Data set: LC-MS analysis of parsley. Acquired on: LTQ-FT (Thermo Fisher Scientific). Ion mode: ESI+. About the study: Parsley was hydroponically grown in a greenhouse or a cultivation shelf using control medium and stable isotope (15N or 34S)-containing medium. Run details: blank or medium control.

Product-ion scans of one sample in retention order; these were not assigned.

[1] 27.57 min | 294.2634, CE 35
       mz        RA
  172.965         3
  249.101       100
  275.998         6
  276.959         3

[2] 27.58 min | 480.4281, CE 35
       mz        RA
  204.107        29
  345.137        32
  367.086        41
  422.028        27
  435.174        38
  438.495       100
  439.798        38
  450.786        38
  462.931        33

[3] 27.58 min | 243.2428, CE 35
       mz        RA
  144.959         8
  169.177        12
  171.054        12
  185.197         7
  193.058        10
  196.946         9
  200.871        22
  201.938        34
  207.093         7
  225.165       100

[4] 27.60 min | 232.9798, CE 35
       mz        RA
  176.976         3
  191.789       100
  217.937        13

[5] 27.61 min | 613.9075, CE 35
       mz        RA
  371.723        21
  523.628        37
  565.827        20
  571.133        46
  584.833        26
  596.401        17
  598.631        20
  603.993       100

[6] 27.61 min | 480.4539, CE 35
       mz        RA
  367.224        42
  398.734        47
  418.185        93
  420.782        64
  421.909        64
  434.098        51
  434.821        44
  435.517        59
  461.998       100
  462.968        39

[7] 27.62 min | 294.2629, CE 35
       mz        RA
  249.112       100
  276.307         2

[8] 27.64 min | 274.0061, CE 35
       mz        RA
  122.991        51
  162.898        29
  178.197        34
  211.174        40
  231.114        34
  232.740       100
  238.982        29
  254.906        59
  255.993        95
  265.310        47

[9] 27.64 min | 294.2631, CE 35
       mz        RA
  249.075       100
  276.038         4

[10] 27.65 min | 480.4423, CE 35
       mz        RA
  382.896        21
  384.940        32
  420.426        28
  423.018        20
  438.811        53
  447.077        50
  461.828       100
  462.527        45
  465.711        20
  471.899        20

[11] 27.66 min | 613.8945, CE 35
       mz        RA
  330.264        48
  513.370        72
  568.472       100
  577.684        16

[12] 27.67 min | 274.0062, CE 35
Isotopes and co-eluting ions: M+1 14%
       mz        RA
  133.114        42
  201.123        65
  203.095        54
  210.951        44
  215.009        83
  217.064        66
  232.124        65
  233.005        54
  255.093       100
  256.069        83

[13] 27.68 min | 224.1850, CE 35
       mz        RA
  165.101         6
  178.066         6
  182.888        88
  200.863         7
  204.109         5
  205.992         6
  207.050       100
  208.066        22

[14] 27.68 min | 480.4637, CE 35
       mz        RA
  392.812        19
  394.157        19
  405.084        46
  434.874        26
  439.125        14
  444.839        81
  461.911       100
  463.045        43

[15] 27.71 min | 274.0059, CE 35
       mz        RA
  147.136        23
  148.989        15
  163.062        16
  189.024        19
  203.211        31
  220.167        13
  228.815        18
  231.044        29
  232.890        19
  255.891       100

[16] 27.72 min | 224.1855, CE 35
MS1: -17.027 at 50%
       mz        RA
  154.155         2
  178.004         3
  182.939        78
  200.766         3
  204.031         3
  206.229        14
  207.047       100
  208.101        17

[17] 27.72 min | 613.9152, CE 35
       mz        RA
  355.048       100
  358.264        88
  485.328        63

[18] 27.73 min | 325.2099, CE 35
       mz        RA
  212.043         2
  213.169         4
  268.203        42
  269.160       100
  280.034         3
  283.091         3
  307.150         4

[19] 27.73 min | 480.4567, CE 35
       mz        RA
  300.810        18
  306.122        47
  352.070        24
  376.228        28
  389.727        18
  417.120        23
  434.034        17
  439.396        46
  461.972       100
  463.073        73

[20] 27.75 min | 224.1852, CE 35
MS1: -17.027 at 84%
       mz        RA
  164.936         3
  178.045         5
  179.873         3
  182.860        90
  200.835         2
  204.027         6
  206.218        18
  207.073       100
  208.087        17

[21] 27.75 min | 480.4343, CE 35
       mz        RA
  286.233        28
  399.993        56
  401.681        38
  417.158        59
  433.980       100
  436.353        24
  438.902        34
  452.198        28
  456.976        51
  461.769        33

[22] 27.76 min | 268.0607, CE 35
       mz        RA
   94.999         9
   97.120         8
  124.911        12
  135.971         9
  212.042        12
  222.942        36
  226.977        29
  249.303        43
  250.145       100
  251.036        10

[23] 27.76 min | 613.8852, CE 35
       mz        RA
  432.259       100
  550.502        97
  577.947        72
  595.475        85
  596.600        44

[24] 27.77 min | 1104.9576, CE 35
       mz        RA
 1090.910       100

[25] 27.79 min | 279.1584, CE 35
       mz        RA
  149.018        32
  166.991         6
  201.010         4
  204.760       100
  232.811         2
  237.189         3
  238.020         8
  243.080         2
  260.993        13

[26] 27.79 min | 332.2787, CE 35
       mz        RA
  244.167         6
  252.910        11
  256.230         3
  269.298         7
  287.328         5
  291.004        17
  297.151        10
  308.799        11
  313.953       100
  314.795        11

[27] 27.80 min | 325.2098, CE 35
       mz        RA
  212.001         2
  268.099        42
  269.142       100
  279.036         3
  280.116         4
  307.283         4

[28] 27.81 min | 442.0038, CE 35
       mz        RA
  269.182        24
  315.071        16
  338.170        29
  366.954        18
  367.838        28
  380.984        29
  385.893        42
  396.101       100
  400.989        24
  406.187        18

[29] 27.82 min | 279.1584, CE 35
       mz        RA
  148.933        22
  204.777       100
  232.983         2
  238.043        10
  261.083        15

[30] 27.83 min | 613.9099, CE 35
       mz        RA
  525.877       100
  533.505        67
  555.994        65
  595.452        77

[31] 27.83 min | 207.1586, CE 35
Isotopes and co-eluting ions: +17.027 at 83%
       mz        RA
   88.913        20
  118.934         3
  123.024         2
  132.978        42
  145.020        28
  151.047       100
  165.912         4
  189.116        10

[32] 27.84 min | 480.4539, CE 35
       mz        RA
  198.231        27
  382.280        36
  389.929        29
  433.964        25
  438.685        22
  444.717        47
  455.704        56
  457.853        22
  463.215       100
  471.488        40

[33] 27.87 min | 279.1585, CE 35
       mz        RA
  149.051        28
  166.921         4
  201.030         3
  204.852       100
  221.060         3
  223.156         2
  232.920         4
  237.969        15
  243.167         5
  261.068        20

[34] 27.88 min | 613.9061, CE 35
       mz        RA
  568.073        26
  569.890        45
  578.230       100
  589.513        28
  596.267        47

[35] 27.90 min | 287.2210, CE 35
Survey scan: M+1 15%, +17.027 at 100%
       mz        RA
  110.889        18
  174.862        28
  189.055        28
  222.928        17
  225.103        25
  230.975        17
  241.267        17
  269.142       100
  270.153        13
  270.972        48

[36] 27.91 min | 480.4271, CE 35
       mz        RA
  242.181        50
  339.937        80
  421.139        38
  438.879       100
  439.786        68
  451.709        38
  454.672        34
  459.423        48
  463.319        49
  476.395        34

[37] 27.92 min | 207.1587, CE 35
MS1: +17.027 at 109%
       mz        RA
   89.007        19
  133.033        55
  144.994        34
  150.991       100
  166.021         3
  189.027        12

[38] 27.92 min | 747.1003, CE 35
       mz        RA
  560.044       100
  617.945        26
  699.862        71
  728.671        76

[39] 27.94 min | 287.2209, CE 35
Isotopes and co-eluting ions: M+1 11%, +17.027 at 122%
       mz        RA
  174.898        39
  198.980        22
  222.819        20
  225.020        72
  227.174        20
  244.926        41
  245.871        69
  269.206       100
  270.068        51
  271.055        97

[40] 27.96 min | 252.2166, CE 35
       mz        RA
  136.064         3
  151.155         5
  192.915         6
  207.056       100
  208.976         3
  210.908        28
  234.017        28
  235.966         4

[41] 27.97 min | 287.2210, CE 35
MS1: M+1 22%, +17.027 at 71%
       mz        RA
  124.948        19
  174.937        59
  201.169        21
  222.889        24
  225.071        49
  227.078        25
  241.146        16
  245.158        19
  245.963        31
  269.080       100

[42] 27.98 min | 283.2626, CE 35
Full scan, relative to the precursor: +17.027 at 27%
       mz        RA
   95.005        17
   96.963         7
  109.077        18
  121.024         6
  135.053        14
  149.122        17
  165.133        12
  247.304        60
  265.218       100
  267.053        10

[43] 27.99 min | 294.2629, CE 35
       mz        RA
  172.984         2
  249.019       100
  275.962         4

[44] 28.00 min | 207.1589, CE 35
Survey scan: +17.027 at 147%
       mz        RA
   88.990        22
  119.058         3
  133.031        51
  145.060        36
  150.944       100
  165.974         2
  189.045        16
  190.834         2

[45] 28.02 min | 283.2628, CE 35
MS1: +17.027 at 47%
       mz        RA
   94.970        16
  109.066        15
  121.039         9
  135.021        14
  148.997        11
  163.080        10
  165.107         6
  247.271        46
  265.243       100
  267.122         8

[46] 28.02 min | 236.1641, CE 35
       mz        RA
  151.011         8
  165.982       100
  180.119         3
  221.124         5

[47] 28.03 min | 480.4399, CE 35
       mz        RA
  254.993        24
  334.876        19
  339.966        10
  364.828        22
  389.944         8
  393.778        16
  400.190        39
  434.045        16
  461.910       100
  470.511        45

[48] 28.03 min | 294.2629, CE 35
       mz        RA
  249.108       100
  253.029         3
  276.024         4
  277.015         2

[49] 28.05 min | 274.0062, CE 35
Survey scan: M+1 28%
       mz        RA
  162.931        68
  175.025        37
  176.089        44
  177.175        30
  203.167        50
  227.864        41
  232.277        68
  232.910       100
  255.134        72
  257.246        45

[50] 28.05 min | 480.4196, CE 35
       mz        RA
  390.463        81
  419.680        41
  421.289        31
  434.670        50
  444.037        35
  451.138        20
  462.166       100
  462.928        66

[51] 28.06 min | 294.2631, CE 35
       mz        RA
  172.924         3
  249.058       100
  252.751         2
  275.978         5

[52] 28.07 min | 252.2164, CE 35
       mz        RA
  150.906         3
  174.986         3
  207.032       100
  210.990        27
  229.084         3
  234.016        32
  235.243         5
  235.960         3
  236.978         4

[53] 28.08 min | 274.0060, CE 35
       mz        RA
  163.090        27
  175.149         9
  176.903        10
  202.118         8
  216.992        28
  218.053        13
  232.867        46
  242.043        12
  255.936       100
  257.038        33

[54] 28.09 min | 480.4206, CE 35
       mz        RA
  292.773        89
  393.054        18
  399.215        16
  425.843        29
  433.829        30
  438.511        82
  439.214        24
  446.793        33
  461.988       100
  464.811        26

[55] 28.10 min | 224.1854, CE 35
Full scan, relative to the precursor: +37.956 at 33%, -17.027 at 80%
       mz        RA
  164.867         3
  182.097         4
  182.932        70
  200.987         3
  204.139         3
  206.192        10
  207.064       100
  208.094        14

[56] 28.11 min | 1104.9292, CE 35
       mz        RA
 1098.498       100

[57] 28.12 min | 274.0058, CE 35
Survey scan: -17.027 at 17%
       mz        RA
  108.993        45
  135.068        96
  164.003        50
  218.065        60
  227.965        47
  229.129        49
  232.956        55
  256.166       100
  256.956        44
  258.809        85

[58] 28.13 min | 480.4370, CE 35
       mz        RA
  263.932        36
  339.119        33
  366.881        74
  394.367        70
  399.958        27
  419.271        24
  439.161        79
  459.739        44
  463.109       100
  465.814        49

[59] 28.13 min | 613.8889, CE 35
       mz        RA
  358.178        56
  594.014       100
  595.621        58
  596.756        89

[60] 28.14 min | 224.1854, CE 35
       mz        RA
  164.928         3
  177.865         3
  182.984        72
  200.805         5
  206.012        11
  207.112       100
  208.029        16

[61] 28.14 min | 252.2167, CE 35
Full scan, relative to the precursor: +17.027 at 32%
       mz        RA
  176.199         2
  193.169         2
  196.137         2
  207.069       100
  210.991        36
  216.153         3
  228.896         7
  234.063        55
  234.993         3
  235.839         3

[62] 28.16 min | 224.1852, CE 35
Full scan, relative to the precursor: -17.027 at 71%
       mz        RA
  165.043         2
  177.982         5
  182.811        74
  200.814         3
  204.128         4
  206.207        13
  207.119       100
  208.077        13
  210.066         4

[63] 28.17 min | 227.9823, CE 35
       mz        RA
   97.111         2
  108.987         2
  186.835       100
  191.134         3
  209.184         9
  210.155         8

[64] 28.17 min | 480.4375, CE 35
       mz        RA
  350.056       100
  382.190        44
  386.708        41
  418.014        69
  421.040        51
  434.108        44
  437.929        29
  461.717        41
  463.193        50
  463.797        82

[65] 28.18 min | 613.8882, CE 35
       mz        RA
  388.996        44
  568.113        76
  572.489       100
  597.415        56

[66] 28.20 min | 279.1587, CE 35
       mz        RA
  149.051        36
  167.006         4
  203.188         3
  204.758       100
  221.227         3
  222.999         4
  232.833         3
  237.286         3
  237.949        14
  261.186         7

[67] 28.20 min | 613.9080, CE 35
       mz        RA
  356.008       100
  484.208        40
  543.288        36
  545.012        43
  549.497        62
  568.039        35
  571.857        64
  595.554        33

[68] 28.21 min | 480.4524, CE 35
       mz        RA
  155.898        93
  372.748        53
  390.209        63
  398.329        86
  406.951       100
  434.034        87
  444.433        83
  462.049        58
  463.555        55
  471.300        79

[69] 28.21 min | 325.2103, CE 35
       mz        RA
  211.973         3
  213.102         2
  268.189        42
  269.254       100
  279.147         4
  280.039         4

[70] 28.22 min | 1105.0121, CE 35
       mz        RA
  866.300       100

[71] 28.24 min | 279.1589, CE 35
       mz        RA
   94.905         3
  148.999        43
  166.977        10
  201.095         3
  204.967       100
  223.071         4
  233.071         3
  235.034         3
  243.092         2
  261.142        20

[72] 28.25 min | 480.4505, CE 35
       mz        RA
  165.166        60
  354.761        26
  364.100        78
  380.845        26
  382.174        62
  408.153        62
  434.479       100
  441.742        62
  461.302        84
  462.129        67

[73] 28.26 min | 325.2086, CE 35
       mz        RA
  268.098        42
  269.228       100
  279.955         4
  307.172         3

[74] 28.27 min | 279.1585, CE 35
       mz        RA
  148.988        27
  167.004         8
  191.168         2
  204.878       100
  237.275         3
  238.051         9
  261.217         8

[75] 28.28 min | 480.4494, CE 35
       mz        RA
  188.993        21
  259.227        13
  433.533        34
  436.874         8
  438.716        42
  462.018       100
  463.129        38

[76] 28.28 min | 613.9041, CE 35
       mz        RA
  270.128        26
  505.022        47
  533.880        39
  541.914        18
  568.028        70
  595.184        31
  596.662       100
  597.452        61

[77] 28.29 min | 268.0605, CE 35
       mz        RA
  122.956         8
  195.848         9
  211.094        15
  223.012        23
  226.915        67
  240.213         8
  244.870        15
  250.135       100
  251.132        22
  252.870         8

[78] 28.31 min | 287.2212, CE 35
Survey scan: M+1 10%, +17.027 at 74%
       mz        RA
  110.966        40
  124.880        18
  186.888        24
  189.007        32
  202.129        19
  224.858        73
  246.039        46
  269.035       100
  270.016        51
  270.903        49

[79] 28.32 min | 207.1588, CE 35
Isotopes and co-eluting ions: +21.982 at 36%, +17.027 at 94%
       mz        RA
   88.909        24
  107.010         2
  133.033        52
  144.934        36
  151.060       100
  161.029         3
  165.927         2
  189.107        13

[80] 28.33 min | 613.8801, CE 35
       mz        RA
  356.232        54
  357.830        27
  373.292        60
  451.229        49
  533.935        60
  567.870        33
  570.899        38
  577.728        42
  589.235        44
  595.826       100

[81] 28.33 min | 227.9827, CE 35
       mz        RA
  109.006         2
  186.922       100
  209.096        11
  210.084        11
  211.045         4

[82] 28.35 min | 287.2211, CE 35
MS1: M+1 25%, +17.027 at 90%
       mz        RA
  199.016        99
  222.979        79
  224.929        84
  231.165        44
  242.000        65
  245.028        47
  246.078       100
  269.089        97
  270.282        81
  271.128        87

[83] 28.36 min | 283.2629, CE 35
       mz        RA
   95.044        25
   96.956         8
  109.076        14
  135.060        21
  149.087        16
  163.051        11
  165.171         8
  247.275        44
  265.174       100
  268.269         9

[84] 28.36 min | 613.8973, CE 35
       mz        RA
  283.248        37
  358.837         9
  437.081        28
  516.319        12
  559.637        23
  567.872        71
  596.036        10
  601.854       100

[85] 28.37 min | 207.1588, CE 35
       mz        RA
   88.962        20
  100.878         2
  107.017         3
  132.975        47
  145.066        28
  150.963       100
  189.162        12

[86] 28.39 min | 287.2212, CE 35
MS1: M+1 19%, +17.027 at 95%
       mz        RA
  110.942        36
  125.042        40
  163.107        44
  174.804        88
  199.035        48
  222.993        32
  224.846        77
  246.008        50
  269.129        87
  271.067       100

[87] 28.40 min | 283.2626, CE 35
       mz        RA
   94.982        17
   97.022         8
  108.995        19
  123.084         7
  135.030        13
  149.021        11
  191.142         9
  247.145        32
  265.225       100
  267.115        10

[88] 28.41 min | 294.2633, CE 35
       mz        RA
  231.011         2
  249.010       100
  252.973         2
  253.929         2
  276.131         2
  277.044         3

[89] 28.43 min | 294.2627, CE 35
       mz        RA
  173.083         3
  249.060       100
  252.940         2
  276.163         3

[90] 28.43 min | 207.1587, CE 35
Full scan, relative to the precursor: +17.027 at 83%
       mz        RA
   88.974        17
  100.953         3
  133.053        39
  145.043        27
  151.042       100
  165.902         2
  189.136        10

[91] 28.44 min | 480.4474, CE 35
       mz        RA
  323.263        43
  365.796        38
  393.257        27
  417.682        30
  421.018        28
  435.193       100
  443.942        68
  452.810        34
  460.975        38
  462.328        87

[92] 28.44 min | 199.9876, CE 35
       mz        RA
   68.967         2
   82.921         3
   84.019         2
   96.927         3
  111.024         5
  112.051         3
  157.052         2
  158.946       100
  182.019         3
  183.077         6

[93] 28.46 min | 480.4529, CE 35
       mz        RA
  270.164        13
  294.184        24
  312.969        11
  382.162        10
  388.082         4
  422.079         8
  434.985         8
  461.823       100
  462.446         9

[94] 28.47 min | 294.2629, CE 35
       mz        RA
  172.971         3
  249.023       100
  252.853         3
  276.045         4

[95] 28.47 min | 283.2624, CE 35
       mz        RA
   95.016        16
  106.947         6
  109.064        13
  135.181        15
  148.973        11
  151.125         8
  165.027         6
  247.195        53
  265.244       100
  267.107         9

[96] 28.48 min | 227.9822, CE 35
       mz        RA
  170.072         2
  186.843       100
  191.190         3
  209.097         9
  209.992         9

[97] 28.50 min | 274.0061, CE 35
       mz        RA
  148.931        57
  162.890        41
  210.931        39
  217.246        55
  218.156        41
  227.985        50
  231.244        45
  233.035        60
  238.270        56
  256.037       100

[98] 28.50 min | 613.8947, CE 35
       mz        RA
  355.977        38
  358.248        38
  426.145        83
  567.757        35
  577.191        42
  584.821        30
  595.980        77
  597.283       100
  599.424        63

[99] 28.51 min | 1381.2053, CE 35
       mz        RA
 1315.016       100

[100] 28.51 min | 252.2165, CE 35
       mz        RA
  133.050         3
  150.945         4
  188.915         3
  190.957         2
  205.896         2
  207.095       100
  211.008        30
  222.037         3
  228.925         9
  234.018        34

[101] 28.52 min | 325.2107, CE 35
       mz        RA
  213.016         3
  268.108        38
  269.148       100
  280.033         2
  307.143         3

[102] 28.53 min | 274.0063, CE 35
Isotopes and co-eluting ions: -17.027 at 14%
       mz        RA
  149.164        33
  163.171        59
  174.896        59
  199.228        50
  203.169        53
  217.079        43
  227.845        46
  233.057        83
  256.053       100
  256.908        42

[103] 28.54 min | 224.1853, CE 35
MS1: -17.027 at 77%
       mz        RA
  165.096         2
  178.006         4
  182.866        71
  200.864         5
  204.137         2
  207.055       100
  208.006        13

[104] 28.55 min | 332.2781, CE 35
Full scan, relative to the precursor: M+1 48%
       mz        RA
  255.221        29
  255.878        49
  273.094        24
  289.237        17
  290.763        41
  304.811        18
  314.138       100
  315.123        26
  316.005        18
  316.894        14

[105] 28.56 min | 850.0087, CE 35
       mz        RA
  793.966        22
  803.645        85
  813.443       100

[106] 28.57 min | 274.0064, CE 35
       mz        RA
  149.117        27
  163.028        54
  164.001        19
  189.144        39
  202.940        21
  215.042        49
  217.168        56
  232.971        93
  251.739        44
  256.085       100

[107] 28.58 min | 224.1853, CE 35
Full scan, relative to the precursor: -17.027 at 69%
       mz        RA
  178.095         3
  182.921        83
  204.060         3
  206.085         5
  207.093       100
  208.158        13

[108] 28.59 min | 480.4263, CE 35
       mz        RA
  288.921        56
  331.153        35
  434.193        50
  435.268        19
  438.870       100
  462.126        99
  463.034        42

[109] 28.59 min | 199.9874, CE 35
       mz        RA
   82.976         3
   97.028         3
   98.005         3
  108.094         3
  111.125         4
  112.004         3
  158.966       100
  181.134         2
  181.985         4
  183.042         6

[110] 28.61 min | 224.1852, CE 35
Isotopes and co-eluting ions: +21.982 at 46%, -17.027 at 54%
       mz        RA
  165.072         4
  178.058         3
  182.803        83
  200.956         4
  204.010         3
  207.028       100
  208.018        13

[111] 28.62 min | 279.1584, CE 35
       mz        RA
  148.976        36
  166.897         5
  204.223         9
  204.915       100
  232.986         2
  243.275         3
  260.754         7

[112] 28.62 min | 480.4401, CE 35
       mz        RA
  203.893        34
  358.897        33
  434.893        53
  439.041        66
  456.145        41
  456.779        31
  461.071        47
  462.032       100
  463.266        32
  471.376        66

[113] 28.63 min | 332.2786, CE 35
       mz        RA
  172.119         8
  255.141        17
  255.870        19
  260.141        13
  286.243        11
  287.355        13
  290.749        27
  297.109         6
  313.956       100
  314.750        25

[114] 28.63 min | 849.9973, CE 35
       mz        RA
  754.724        43
  788.514       100

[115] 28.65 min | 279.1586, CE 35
       mz        RA
  148.901        34
  167.028         9
  200.959         3
  204.785       100
  221.216         6
  237.987        17
  243.069         4
  261.043        11

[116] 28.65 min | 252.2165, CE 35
       mz        RA
  207.097       100
  208.765         2
  210.870        34
  224.247         2
  225.250         4
  231.177         2
  233.987        39
  234.954        14

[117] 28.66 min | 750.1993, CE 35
       mz        RA
  660.235        34
  680.820        69
  682.177        27
  707.867       100
  729.610        17

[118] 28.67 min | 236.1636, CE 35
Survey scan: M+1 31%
       mz        RA
  151.057         9
  166.080       100
  180.111         2
  221.148         3
